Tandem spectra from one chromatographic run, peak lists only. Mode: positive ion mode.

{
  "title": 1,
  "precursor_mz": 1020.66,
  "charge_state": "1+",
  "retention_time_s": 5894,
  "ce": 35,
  "ms2": [[441.2774, 11], [536.1412, 7], [554.5259, 14], [562.1761, 4], [580.3496, 19], [661.2751, 6], [667.5033, 20], [679.5643, 13], [685.4697, 100], [776.2060, 7], [790.6783, 6], [792.5298, 6], [861.0756, 4], [871.7308, 4], [889.4734, 20], [906.9344, 7], [907.6061, 12], [1002.6470, 48]]
}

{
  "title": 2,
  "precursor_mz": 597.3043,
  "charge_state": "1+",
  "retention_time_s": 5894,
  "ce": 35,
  "ms2": [[281.2542, 8], [325.1481, 5], [337.1741, 21], [438.2806, 5], [483.1878, 6], [491.8353, 7], [496.4435, 20], [497.4468, 12], [510.5729, 9], [562.1312, 4], [579.2132, 100]]
}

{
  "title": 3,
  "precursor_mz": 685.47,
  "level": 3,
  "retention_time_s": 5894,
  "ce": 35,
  "ms2": [[201.2078, 4], [227.2074, 15], [229.1357, 13], [281.0582, 17], [297.2372, 4], [326.2149, 16], [328.2149, 36], [341.9662, 32], [360.0782, 7], [378.2297, 6], [395.2047, 42], [411.0740, 5], [423.2144, 41], [441.2737, 100], [451.3886, 5], [455.1707, 55], [459.1326, 16], [508.1467, 12], [508.9257, 13], [509.6075, 10], [522.3715, 13], [536.2276, 51], [550.3739, 5], [554.4940, 49], [568.4066, 7], [572.6247, 8], [667.4140, 34]]
}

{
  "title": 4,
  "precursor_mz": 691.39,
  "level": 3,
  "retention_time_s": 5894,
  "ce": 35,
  "ms2": [[479.2692, 12], [564.0756, 5], [592.2586, 100]]
}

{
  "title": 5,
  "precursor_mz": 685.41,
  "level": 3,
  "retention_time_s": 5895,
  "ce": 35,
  "ms2": [[296.3526, 6], [324.4271, 9], [326.0682, 12], [328.1418, 21], [342.2271, 36], [360.1229, 6], [373.4168, 7], [395.2988, 17], [423.0339, 37], [427.6891, 7], [441.2440, 100], [455.1826, 42], [459.3124, 12], [467.7177, 11], [491.4239, 4], [508.2372, 23], [526.3118, 6], [536.3690, 12], [554.5468, 55], [568.5352, 5], [572.5688, 9], [581.7338, 7], [667.7235, 28]]
}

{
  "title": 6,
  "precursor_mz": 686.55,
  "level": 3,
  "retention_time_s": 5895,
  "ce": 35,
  "ms2": [[232.1674, 14], [328.1286, 29], [329.1378, 8], [342.2578, 5], [352.0227, 18], [360.6008, 9], [396.0323, 9], [423.1495, 9], [441.3322, 28], [442.3130, 100], [456.3007, 15], [459.5231, 15], [508.4984, 16], [537.2828, 41], [650.2971, 9], [668.5035, 6]]
}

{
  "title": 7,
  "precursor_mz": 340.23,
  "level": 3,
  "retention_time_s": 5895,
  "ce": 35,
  "ms2": [[294.3487, 100], [312.3207, 14], [322.3253, 11]]
}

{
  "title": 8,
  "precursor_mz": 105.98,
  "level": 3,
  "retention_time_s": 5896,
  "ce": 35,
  "ms2": [[51.2115, 12], [59.9334, 100], [87.9146, 27]]
}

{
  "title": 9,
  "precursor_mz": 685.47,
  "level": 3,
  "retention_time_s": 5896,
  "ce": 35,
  "ms2": [[201.2396, 9], [226.9064, 20], [229.1655, 7], [326.1995, 7], [342.2247, 22], [360.3621, 6], [394.1978, 4], [395.1873, 23], [423.1168, 32], [437.0873, 10], [441.3616, 100], [454.9467, 5], [455.5904, 10], [507.6600, 12], [508.5054, 6], [509.5020, 13], [536.3055, 20], [554.2880, 53], [568.1986, 8], [572.3891, 19], [582.0281, 9], [604.4363, 6], [622.2836, 8], [667.6773, 9]]
}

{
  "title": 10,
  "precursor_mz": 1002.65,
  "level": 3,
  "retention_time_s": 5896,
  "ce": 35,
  "ms2": [[431.3532, 16], [441.3029, 10], [449.2924, 28], [516.3406, 17], [544.1965, 30], [554.5350, 14], [562.2114, 8], [587.4979, 22], [603.1473, 18], [643.4054, 77], [660.4980, 10], [661.2913, 33], [667.5087, 100], [730.1052, 12], [758.5261, 17], [762.4006, 19], [774.0963, 44], [774.7152, 22], [776.6901, 12], [843.3066, 63], [871.3345, 14], [887.4716, 9], [889.5164, 57], [917.3600, 16], [939.6045, 18], [974.4515, 69], [984.0492, 22], [984.6554, 45]]
}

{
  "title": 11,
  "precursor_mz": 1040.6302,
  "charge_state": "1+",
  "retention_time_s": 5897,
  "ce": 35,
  "ms2": [[423.2238, 4], [441.3291, 6], [469.1956, 7], [505.3943, 4], [554.2638, 8], [564.3577, 4], [572.3971, 6], [582.4335, 6], [600.2582, 8], [663.1558, 6], [681.4222, 12], [685.4284, 12], [703.3900, 100], [778.4182, 8], [796.0721, 4], [812.5183, 12], [881.3718, 18], [891.6090, 7], [909.0238, 11], [909.6448, 39], [925.5421, 5], [1012.7737, 6], [1021.9153, 11], [1022.6377, 51]]
}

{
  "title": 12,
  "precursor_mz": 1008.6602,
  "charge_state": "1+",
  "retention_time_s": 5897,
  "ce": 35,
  "ms2": [[423.1395, 4], [441.3254, 12], [455.2778, 9], [536.3234, 6], [550.2218, 4], [554.5737, 9], [568.4290, 17], [631.3019, 5], [649.3876, 12], [667.4458, 20], [681.3867, 5], [684.9036, 8], [685.5294, 100], [699.5402, 25], [764.4114, 8], [780.4171, 12], [831.3063, 6], [849.4973, 17], [859.3090, 9], [877.5000, 33], [893.6860, 5], [895.5620, 22], [980.5009, 7], [990.5728, 70]]
}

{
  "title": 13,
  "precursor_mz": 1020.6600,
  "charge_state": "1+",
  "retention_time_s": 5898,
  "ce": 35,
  "ms2": [[354.3422, 4], [441.3480, 11], [449.3148, 5], [467.2355, 8], [536.2223, 7], [554.3233, 10], [562.3934, 6], [580.3309, 15], [661.3545, 7], [667.5585, 17], [679.3947, 18], [685.5188, 100], [776.4520, 12], [792.6378, 11], [794.3850, 5], [861.5029, 10], [871.4410, 11], [889.4536, 26], [905.5339, 5], [907.0785, 5], [907.7006, 15], [984.6039, 5], [992.3640, 6], [1002.6296, 61]]
}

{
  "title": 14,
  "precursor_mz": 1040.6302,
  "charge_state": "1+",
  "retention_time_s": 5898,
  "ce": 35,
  "ms2": [[441.2525, 11], [554.3861, 6], [564.2876, 5], [572.3465, 7], [582.2589, 9], [600.4048, 7], [601.2608, 5], [663.3401, 4], [681.3799, 9], [685.5154, 7], [695.4810, 5], [703.3956, 100], [704.4363, 40], [778.6300, 6], [812.5159, 9], [813.6251, 5], [881.2388, 8], [882.4427, 5], [891.4391, 8], [892.4840, 6], [909.4391, 28], [910.4646, 18], [925.4619, 5], [1012.4282, 5], [1022.5347, 36], [1023.5826, 35]]
}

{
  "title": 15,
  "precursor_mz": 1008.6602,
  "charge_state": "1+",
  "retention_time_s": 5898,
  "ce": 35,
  "ms2": [[441.2511, 12], [442.4457, 12], [455.2411, 9], [536.3787, 6], [555.3721, 9], [568.3771, 15], [569.3713, 13], [650.4468, 8], [667.3821, 20], [668.4647, 19], [685.4653, 100], [686.4888, 93], [699.3628, 17], [700.4157, 18], [765.1874, 9], [780.5645, 11], [781.5629, 17], [849.5560, 8], [850.4008, 18], [859.4174, 8], [878.2131, 42], [878.9138, 11], [894.6713, 11], [895.5540, 20], [896.5342, 36], [981.4153, 7], [990.4731, 20], [991.6670, 77]]
}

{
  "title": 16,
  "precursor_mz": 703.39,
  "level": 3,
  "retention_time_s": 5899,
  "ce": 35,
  "ms2": [[227.0190, 12], [228.3745, 6], [228.9890, 5], [328.1334, 20], [342.0563, 11], [378.0997, 7], [395.2147, 18], [413.0093, 4], [423.0864, 42], [427.4453, 12], [441.3312, 100], [455.2302, 17], [459.2554, 10], [473.3523, 5], [477.2366, 12], [491.3780, 4], [509.2880, 16], [526.3013, 14], [527.2609, 7], [536.3594, 19], [554.2243, 42], [572.3398, 14], [586.3282, 9], [590.3668, 6], [685.4619, 25]]
}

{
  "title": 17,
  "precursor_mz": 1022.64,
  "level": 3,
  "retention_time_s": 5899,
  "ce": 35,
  "ms2": [[297.1272, 14], [328.3155, 16], [469.1320, 11], [610.6445, 12], [645.6188, 58], [663.5544, 10], [667.5518, 10], [680.2380, 19], [685.4897, 100], [751.4260, 26], [760.4630, 10], [764.3604, 15], [773.9170, 11], [776.7227, 12], [778.2775, 15], [782.6088, 21], [793.4984, 22], [794.4924, 67], [836.5594, 21], [863.1990, 46], [873.5548, 11], [881.2914, 12], [891.6929, 50], [909.3268, 43], [910.0696, 19], [923.8887, 16], [935.8677, 58], [1004.3511, 86]]
}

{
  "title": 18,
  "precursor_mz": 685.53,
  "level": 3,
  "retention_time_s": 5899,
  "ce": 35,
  "ms2": [[213.0058, 6], [227.2394, 16], [283.1242, 5], [325.9835, 21], [342.2219, 14], [395.3409, 13], [396.5879, 4], [410.5652, 5], [423.3978, 14], [441.2928, 100], [453.3975, 6], [455.1263, 21], [459.3439, 22], [508.0244, 13], [526.4532, 8], [535.8851, 15], [536.6006, 5], [550.2927, 9], [554.3880, 66], [568.1150, 6], [572.4561, 7], [622.3423, 7], [667.5645, 20]]
}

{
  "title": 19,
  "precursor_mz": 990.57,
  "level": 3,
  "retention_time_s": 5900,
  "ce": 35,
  "ms2": [[396.5015, 7], [405.3044, 4], [419.0670, 14], [420.4563, 6], [437.2794, 26], [441.2938, 15], [453.1663, 6], [532.2588, 23], [550.0414, 9], [568.2528, 4], [631.4561, 45], [667.4811, 100], [681.4614, 9], [746.3815, 25], [762.6058, 48], [780.5082, 15], [806.6179, 5], [831.4003, 40], [849.6422, 7], [859.4871, 33], [860.2838, 14], [877.5819, 45], [891.7985, 12], [972.6694, 29]]
}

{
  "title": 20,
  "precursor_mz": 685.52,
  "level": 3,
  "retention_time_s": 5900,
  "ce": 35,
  "ms2": [[201.2284, 10], [227.1306, 10], [229.0349, 14], [297.2349, 24], [324.1234, 6], [328.0381, 9], [342.2858, 14], [360.1206, 15], [394.6694, 8], [395.3423, 39], [396.1917, 11], [411.1800, 6], [423.3246, 60], [441.3073, 100], [455.3057, 33], [459.5824, 19], [469.5485, 6], [508.1425, 29], [509.4167, 6], [526.2868, 24], [536.3328, 59], [552.4352, 11], [554.4025, 95], [572.4117, 20], [576.3928, 7], [622.4801, 16], [649.3912, 12], [667.3860, 85]]
}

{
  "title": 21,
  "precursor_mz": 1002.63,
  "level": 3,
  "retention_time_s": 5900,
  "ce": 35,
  "ms2": [[395.3284, 13], [455.0978, 13], [469.2857, 9], [471.4135, 13], [516.2234, 6], [544.3806, 9], [562.2650, 8], [632.1534, 6], [643.5161, 39], [661.2687, 26], [667.5549, 100], [675.4675, 14], [679.3110, 12], [726.4734, 13], [744.6589, 10], [758.1366, 11], [773.9895, 7], [774.8152, 10], [776.9619, 10], [826.5605, 8], [843.2970, 10], [861.6892, 15], [871.4633, 25], [872.0760, 8], [889.4591, 29], [895.1294, 24], [974.8823, 12], [984.6543, 27]]
}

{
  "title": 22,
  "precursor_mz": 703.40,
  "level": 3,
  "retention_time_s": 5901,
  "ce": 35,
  "ms2": [[226.9486, 8], [281.3458, 6], [326.2195, 4], [328.2603, 11], [342.2265, 17], [378.1653, 14], [395.1588, 20], [423.0851, 34], [437.1602, 6], [441.2621, 100], [459.2940, 8], [477.0716, 15], [508.2144, 13], [509.3494, 8], [525.5462, 5], [526.3320, 18], [536.2578, 13], [554.3668, 53], [572.2391, 9], [586.2979, 6], [667.6072, 7], [685.2579, 18]]
}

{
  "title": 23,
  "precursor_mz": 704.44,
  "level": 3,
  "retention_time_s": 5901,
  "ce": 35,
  "ms2": [[227.0442, 21], [297.1600, 12], [327.3541, 16], [378.2172, 29], [395.3635, 23], [396.2213, 10], [423.2170, 24], [424.1133, 32], [427.2249, 24], [441.2907, 67], [442.4355, 78], [455.2997, 23], [474.0784, 9], [508.2959, 23], [509.3605, 12], [510.4037, 10], [527.1748, 24], [537.1176, 26], [554.2298, 100], [555.3022, 68], [572.3935, 12], [587.5488, 19], [590.4556, 10], [640.5000, 18], [641.5047, 10], [667.0300, 10], [685.3240, 22], [686.6960, 30]]
}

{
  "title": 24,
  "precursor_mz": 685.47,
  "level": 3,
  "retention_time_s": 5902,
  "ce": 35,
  "ms2": [[199.1434, 4], [200.9110, 5], [225.1289, 6], [227.1078, 10], [281.3047, 10], [295.7574, 5], [326.1616, 11], [328.1594, 16], [342.5441, 8], [359.7332, 5], [360.3358, 11], [394.2074, 6], [395.2839, 16], [396.3439, 9], [423.1363, 39], [436.9629, 7], [441.2974, 100], [455.1865, 25], [459.2301, 12], [508.2247, 41], [509.1392, 11], [526.2164, 14], [536.2011, 26], [554.2792, 67], [568.1975, 5], [622.5239, 14], [639.5471, 13], [667.3276, 26]]
}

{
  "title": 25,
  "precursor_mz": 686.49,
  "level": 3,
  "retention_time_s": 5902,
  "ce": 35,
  "ms2": [[200.2432, 7], [201.0971, 7], [226.8818, 28], [281.2352, 17], [296.3477, 7], [327.1169, 11], [360.2913, 14], [396.6329, 10], [414.3447, 8], [423.3179, 14], [424.2731, 47], [441.2170, 46], [442.3297, 100], [456.0640, 22], [460.4859, 21], [470.6755, 10], [508.0227, 13], [509.2011, 33], [510.7070, 14], [527.5654, 18], [536.4440, 15], [537.4263, 17], [554.7364, 40], [555.4672, 80], [639.5776, 18], [640.4756, 7], [667.3087, 10], [668.5051, 30]]
}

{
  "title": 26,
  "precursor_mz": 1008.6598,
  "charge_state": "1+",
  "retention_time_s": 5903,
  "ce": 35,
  "ms2": [[441.3589, 10], [455.3498, 7], [536.2396, 5], [554.4211, 6], [568.3588, 13], [649.3210, 8], [667.4953, 22], [685.4620, 100], [699.4696, 6], [764.3812, 7], [780.4818, 7], [849.3655, 14], [859.5544, 4], [877.5488, 21], [895.5503, 17], [972.4944, 4], [980.5048, 5], [990.6234, 59]]
}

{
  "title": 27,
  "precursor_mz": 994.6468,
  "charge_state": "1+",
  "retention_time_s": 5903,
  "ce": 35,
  "ms2": [[427.2671, 9], [441.3724, 5], [522.3938, 6], [536.3258, 5], [540.3040, 5], [554.4154, 8], [568.3348, 4], [635.3680, 10], [653.4502, 21], [657.3876, 12], [671.5126, 100], [750.4730, 8], [766.5624, 7], [835.3513, 11], [845.4304, 4], [863.5309, 24], [881.4717, 20], [958.5229, 6], [966.6113, 4], [976.5685, 67]]
}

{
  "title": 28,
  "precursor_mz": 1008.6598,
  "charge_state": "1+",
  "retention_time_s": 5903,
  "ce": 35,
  "ms2": [[342.0906, 4], [441.2285, 13], [455.3767, 6], [550.3004, 7], [554.3984, 9], [568.2695, 13], [569.3763, 6], [649.3889, 7], [666.8266, 4], [667.4540, 19], [668.4249, 9], [685.4069, 100], [686.4667, 34], [699.3750, 7], [764.3683, 5], [780.5908, 7], [849.4437, 12], [850.4430, 8], [859.4352, 5], [877.4958, 17], [878.5527, 13], [894.6201, 4], [895.5162, 20], [896.6194, 8], [990.5461, 41], [991.5684, 37]]
}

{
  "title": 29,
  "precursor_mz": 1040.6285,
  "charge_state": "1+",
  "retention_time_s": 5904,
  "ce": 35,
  "ms2": [[441.3331, 7], [469.1900, 5], [554.2693, 5], [572.4127, 6], [582.3430, 10], [663.3051, 5], [681.4763, 7], [685.4378, 15], [703.3719, 100], [778.3676, 7], [812.4100, 8], [881.5146, 10], [891.4554, 10], [909.4834, 39], [925.5648, 4], [927.5767, 4], [1004.5121, 6], [1012.5850, 7], [1022.5358, 57]]
}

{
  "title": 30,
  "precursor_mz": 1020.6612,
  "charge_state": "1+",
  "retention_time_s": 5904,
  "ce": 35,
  "ms2": [[423.2388, 5], [441.3737, 8], [467.2420, 6], [554.2605, 7], [562.2579, 8], [580.2865, 10], [661.2910, 8], [667.4651, 10], [679.3142, 14], [685.5220, 100], [776.3690, 9], [792.4756, 12], [861.4296, 12], [889.5543, 24], [907.5874, 23], [1002.0957, 11], [1002.7205, 53]]
}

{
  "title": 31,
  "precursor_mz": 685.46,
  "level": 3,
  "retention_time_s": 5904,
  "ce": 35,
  "ms2": [[201.2465, 5], [227.0761, 13], [229.2067, 6], [326.1274, 10], [328.2358, 8], [342.1010, 11], [360.1619, 8], [395.1826, 24], [413.3915, 8], [423.1517, 30], [441.3302, 100], [455.3942, 25], [459.2007, 15], [508.2602, 35], [509.3893, 12], [526.4199, 19], [536.2797, 28], [554.3208, 72], [568.2955, 10], [572.4119, 6], [667.4382, 41]]
}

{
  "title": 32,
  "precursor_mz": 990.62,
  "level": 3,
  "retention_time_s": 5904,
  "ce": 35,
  "ms2": [[296.3811, 5], [419.2260, 5], [436.9962, 6], [441.1975, 7], [508.2241, 5], [532.1757, 23], [550.3325, 6], [554.3155, 6], [621.5251, 6], [631.3373, 32], [649.4975, 6], [667.4483, 100], [732.5728, 10], [746.2146, 32], [748.6256, 5], [761.5209, 17], [762.4309, 15], [780.3279, 6], [781.7111, 5], [803.6710, 5], [831.4442, 27], [849.5430, 10], [858.9100, 6], [859.5608, 32], [874.6199, 7], [877.2772, 28], [877.8824, 21], [972.5997, 73]]
}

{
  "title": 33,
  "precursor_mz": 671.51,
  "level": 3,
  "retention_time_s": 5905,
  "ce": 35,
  "ms2": [[213.0769, 14], [228.8616, 9], [267.1337, 8], [312.1495, 12], [328.2727, 10], [342.2162, 5], [360.1678, 10], [381.2637, 19], [409.1127, 33], [427.3281, 100], [441.2180, 35], [459.1310, 12], [477.1782, 4], [494.1631, 32], [512.5396, 16], [522.2255, 27], [536.2329, 4], [540.3340, 53], [554.2256, 19], [635.3942, 9], [653.4007, 40]]
}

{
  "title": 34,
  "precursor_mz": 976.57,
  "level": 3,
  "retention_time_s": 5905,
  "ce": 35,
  "ms2": [[405.0011, 8], [409.2595, 4], [423.0405, 9], [469.4953, 8], [518.2493, 10], [546.2426, 5], [554.2495, 14], [607.3109, 5], [617.1611, 26], [622.6042, 12], [635.3909, 12], [651.3797, 10], [653.5323, 100], [693.8979, 8], [701.8149, 13], [732.4990, 32], [747.3135, 7], [748.5237, 25], [817.3558, 42], [845.6736, 27], [859.8431, 6], [861.6357, 7], [863.6021, 31], [877.4794, 6], [904.7969, 6], [932.4358, 11], [948.4174, 8], [958.4869, 24]]
}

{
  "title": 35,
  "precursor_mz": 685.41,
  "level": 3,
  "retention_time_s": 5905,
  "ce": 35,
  "ms2": [[227.0329, 12], [326.1635, 10], [342.1473, 11], [360.2843, 9], [395.1222, 14], [413.4037, 7], [423.0243, 21], [441.3021, 100], [455.2556, 16], [459.0494, 10], [508.0950, 18], [509.2499, 6], [526.2557, 7], [536.2792, 25], [554.4429, 41], [568.2092, 5], [639.4010, 5], [649.4703, 7], [667.3442, 39]]
}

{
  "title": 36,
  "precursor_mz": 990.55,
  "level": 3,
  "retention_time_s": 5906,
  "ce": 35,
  "ms2": [[395.5286, 16], [423.1180, 23], [441.1430, 10], [455.1728, 15], [504.5107, 11], [532.3551, 31], [550.2991, 27], [554.3872, 16], [568.3276, 14], [603.6002, 12], [620.4927, 10], [621.3380, 12], [631.2695, 38], [649.7134, 14], [667.5236, 100], [745.9899, 35], [761.1115, 41], [762.4146, 67], [814.6011, 14], [831.3715, 83], [856.7538, 13], [859.5250, 72], [863.7852, 12], [877.1808, 53], [877.8370, 15], [945.9503, 15], [946.7024, 10], [972.4591, 71]]
}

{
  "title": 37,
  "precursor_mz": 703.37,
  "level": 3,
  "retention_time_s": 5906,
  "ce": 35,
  "ms2": [[228.9850, 8], [263.3917, 9], [281.2253, 9], [326.2686, 10], [328.2070, 12], [342.2956, 12], [346.1398, 4], [360.3566, 8], [378.2130, 7], [395.2197, 28], [413.2197, 12], [423.2903, 32], [439.3920, 6], [441.2933, 100], [455.3732, 32], [459.3274, 16], [473.4486, 7], [477.2661, 12], [508.2861, 16], [509.3723, 11], [525.8889, 8], [526.5427, 11], [536.3845, 25], [554.3171, 85], [572.3502, 30], [586.3152, 17], [590.1686, 14], [685.4587, 33]]
}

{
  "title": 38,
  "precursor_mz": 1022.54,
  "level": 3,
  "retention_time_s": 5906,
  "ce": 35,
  "ms2": [[405.0578, 16], [536.7123, 15], [544.9321, 10], [564.4299, 12], [572.0624, 8], [645.3083, 35], [652.4290, 12], [685.5046, 100], [699.1361, 8], [751.0079, 10], [760.4827, 35], [775.4999, 12], [794.3196, 52], [831.7938, 11], [846.0154, 10], [862.1334, 8], [863.4669, 20], [881.6151, 8], [891.5524, 60], [905.1298, 8], [907.7382, 17], [909.3151, 25], [935.2950, 11], [935.9030, 8], [977.4823, 11], [994.8582, 8], [1003.8998, 17], [1004.6562, 49]]
}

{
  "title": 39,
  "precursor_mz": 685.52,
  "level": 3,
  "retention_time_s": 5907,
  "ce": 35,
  "ms2": [[228.9868, 8], [245.2724, 7], [281.1522, 5], [297.2307, 14], [312.9564, 5], [326.2662, 21], [328.2739, 9], [395.4614, 11], [423.2759, 9], [436.9332, 7], [441.4526, 100], [455.2643, 14], [459.1554, 9], [465.1443, 13], [508.3364, 16], [526.3735, 17], [536.3203, 21], [540.4150, 7], [550.3268, 14], [554.4685, 68], [582.3976, 11], [667.3512, 50]]
}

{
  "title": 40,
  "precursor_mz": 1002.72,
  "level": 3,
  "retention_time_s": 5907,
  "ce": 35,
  "ms2": [[295.1477, 10], [343.4041, 11], [391.9552, 9], [449.5352, 11], [467.0101, 8], [544.1958, 7], [562.3809, 9], [632.6029, 10], [633.3002, 10], [643.4032, 10], [661.5551, 29], [667.5070, 69], [730.2468, 8], [745.4721, 12], [754.7943, 19], [758.7886, 44], [773.3544, 16], [774.0067, 7], [816.5325, 6], [826.5800, 9], [843.4226, 24], [850.4470, 20], [871.5820, 66], [885.3904, 11], [889.3846, 100], [915.4082, 18], [984.2996, 63], [985.6697, 8]]
}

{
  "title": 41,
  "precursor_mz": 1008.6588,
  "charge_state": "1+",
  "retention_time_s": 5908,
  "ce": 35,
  "ms2": [[441.3586, 10], [455.2849, 5], [536.4003, 4], [550.3771, 5], [554.4404, 7], [568.2631, 10], [649.2833, 7], [667.4299, 18], [685.4265, 100], [764.3549, 8], [780.4926, 10], [849.3812, 12], [877.4656, 21], [895.5120, 19], [990.5786, 51]]
}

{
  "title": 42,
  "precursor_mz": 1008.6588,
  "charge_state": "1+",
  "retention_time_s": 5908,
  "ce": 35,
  "ms2": [[441.2818, 8], [455.1941, 5], [536.2535, 5], [550.2317, 5], [554.4080, 9], [568.3161, 11], [649.3414, 8], [667.3772, 16], [685.4477, 100], [686.5396, 11], [764.3102, 6], [780.5267, 5], [849.5197, 11], [877.4758, 20], [895.4213, 18], [990.5594, 45], [991.5342, 13]]
}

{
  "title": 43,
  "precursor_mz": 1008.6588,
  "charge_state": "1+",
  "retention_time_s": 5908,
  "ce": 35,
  "ms2": [[441.3263, 9], [442.2732, 8], [455.3227, 10], [456.2926, 6], [554.3262, 8], [555.3347, 8], [568.2683, 8], [569.2915, 17], [570.4067, 6], [650.3494, 6], [666.9214, 6], [667.6490, 12], [668.4932, 18], [669.4006, 6], [685.4241, 49], [686.4573, 100], [687.5406, 21], [765.4330, 5], [781.5792, 14], [849.7020, 8], [850.5089, 16], [877.9473, 10], [878.5721, 28], [879.4414, 11], [896.5680, 22], [897.5740, 7], [991.6133, 70], [992.7010, 27]]
}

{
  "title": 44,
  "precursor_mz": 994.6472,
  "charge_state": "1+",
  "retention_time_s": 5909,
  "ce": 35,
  "ms2": [[427.2857, 11], [441.2418, 6], [522.3102, 5], [536.3164, 5], [540.3629, 5], [554.3826, 11], [635.3271, 10], [639.3544, 5], [653.4635, 22], [657.5119, 27], [671.4234, 100], [685.4461, 6], [750.3979, 9], [766.6490, 6], [817.4832, 5], [835.5807, 16], [845.3097, 7], [863.4344, 25], [881.4717, 24], [966.5923, 5], [976.5298, 77]]
}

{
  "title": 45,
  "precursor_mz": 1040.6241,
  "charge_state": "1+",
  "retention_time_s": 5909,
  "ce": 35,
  "ms2": [[441.3368, 9], [451.2637, 6], [469.1635, 7], [508.2210, 5], [554.3611, 5], [572.3290, 7], [582.2596, 15], [600.3622, 5], [645.2802, 4], [663.3743, 7], [681.4105, 8], [685.3885, 5], [695.3674, 5], [703.4437, 100], [778.3300, 6], [796.3145, 5], [812.2845, 10], [863.5062, 4], [881.4968, 11], [891.5162, 10], [909.4948, 40], [925.5992, 6], [1004.4047, 4], [1012.5201, 6], [1022.5186, 48]]
}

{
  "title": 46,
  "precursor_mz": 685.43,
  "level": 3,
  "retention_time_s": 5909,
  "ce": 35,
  "ms2": [[200.9503, 6], [227.1431, 14], [228.9919, 7], [281.3723, 5], [295.9602, 6], [326.1521, 9], [328.1862, 10], [342.1031, 13], [360.4567, 6], [395.1296, 32], [413.3351, 7], [423.2573, 26], [437.1440, 4], [441.3878, 100], [455.2095, 21], [459.3848, 10], [508.2683, 23], [509.4138, 5], [526.4676, 24], [536.4355, 26], [554.4817, 61], [572.3959, 11], [639.4864, 11], [667.3969, 43]]
}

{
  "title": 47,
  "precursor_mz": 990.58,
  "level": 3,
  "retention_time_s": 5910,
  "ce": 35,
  "ms2": [[324.1627, 9], [341.7896, 10], [395.2499, 21], [419.2638, 25], [437.2097, 24], [441.3273, 22], [532.2128, 59], [536.3343, 11], [550.2098, 13], [554.4583, 15], [568.5071, 9], [631.2820, 42], [648.1910, 36], [649.4086, 17], [667.4952, 100], [746.3390, 38], [760.2570, 13], [761.2853, 22], [762.4709, 49], [764.6570, 13], [780.4865, 17], [831.5206, 67], [841.4647, 10], [849.5839, 20], [859.5552, 72], [877.6456, 89], [903.4337, 18], [972.7551, 61]]
}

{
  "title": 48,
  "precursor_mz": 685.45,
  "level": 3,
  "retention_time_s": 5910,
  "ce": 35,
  "ms2": [[199.2598, 5], [227.0916, 13], [326.2310, 5], [328.0847, 9], [342.1371, 10], [360.3563, 9], [395.2371, 29], [396.2081, 5], [423.2233, 30], [441.3435, 100], [455.2288, 26], [459.3768, 17], [508.1039, 26], [509.2325, 12], [526.3027, 16], [536.2148, 25], [550.3528, 4], [554.3590, 75], [568.2535, 5], [572.3763, 4], [622.2366, 5], [639.0493, 6], [649.2718, 9], [667.4447, 36]]
}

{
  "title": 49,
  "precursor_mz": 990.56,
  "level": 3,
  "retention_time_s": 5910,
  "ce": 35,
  "ms2": [[378.1932, 4], [391.4472, 5], [419.4662, 13], [504.3311, 6], [532.2693, 26], [550.3649, 10], [631.2760, 30], [648.2864, 10], [649.2946, 7], [667.5287, 100], [728.5116, 4], [746.5790, 11], [760.3736, 5], [761.4229, 10], [762.4265, 26], [778.5739, 7], [780.4111, 5], [831.5753, 24], [849.2386, 4], [859.5986, 37], [873.9650, 6], [877.5659, 44], [903.8043, 4], [905.6583, 7], [962.8436, 15], [972.6885, 22]]
}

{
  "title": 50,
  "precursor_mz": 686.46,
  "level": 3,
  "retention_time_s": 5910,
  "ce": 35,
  "ms2": [[226.3043, 16], [326.1532, 16], [327.2776, 21], [329.2452, 15], [342.1316, 12], [360.4462, 11], [395.3501, 22], [396.2094, 30], [423.4045, 11], [424.3063, 26], [439.2836, 12], [441.2720, 100], [442.2342, 95], [455.1995, 31], [456.2258, 14], [459.4730, 18], [508.1353, 12], [509.3062, 23], [510.3422, 12], [526.4438, 20], [527.2969, 32], [536.4352, 34], [537.2373, 31], [554.4323, 60], [555.3340, 84], [569.5084, 13], [667.9478, 41], [668.5978, 16]]
}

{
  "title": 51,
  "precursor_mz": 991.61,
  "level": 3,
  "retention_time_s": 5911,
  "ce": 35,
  "ms2": [[419.1572, 19], [437.2024, 15], [503.4235, 10], [509.2145, 19], [523.5138, 7], [530.1014, 12], [533.4675, 9], [551.5356, 17], [554.8250, 27], [573.3258, 65], [632.5555, 36], [667.4944, 46], [668.5464, 52], [719.4381, 15], [747.6093, 49], [761.7017, 5], [765.5031, 35], [778.5231, 9], [779.3827, 9], [859.5741, 39], [860.6031, 44], [877.5699, 15], [878.5858, 29], [904.7828, 24], [945.3016, 7], [946.4752, 12], [963.7626, 11], [973.7222, 100]]
}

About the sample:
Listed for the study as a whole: food metagenome, blank sample
MS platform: LTQ-FT (Thermo Fisher Scientific)
Sample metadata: food: Natto; organism: food metagenome
Data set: Untargeted metabolome analysis of foods using LC-MS (1)
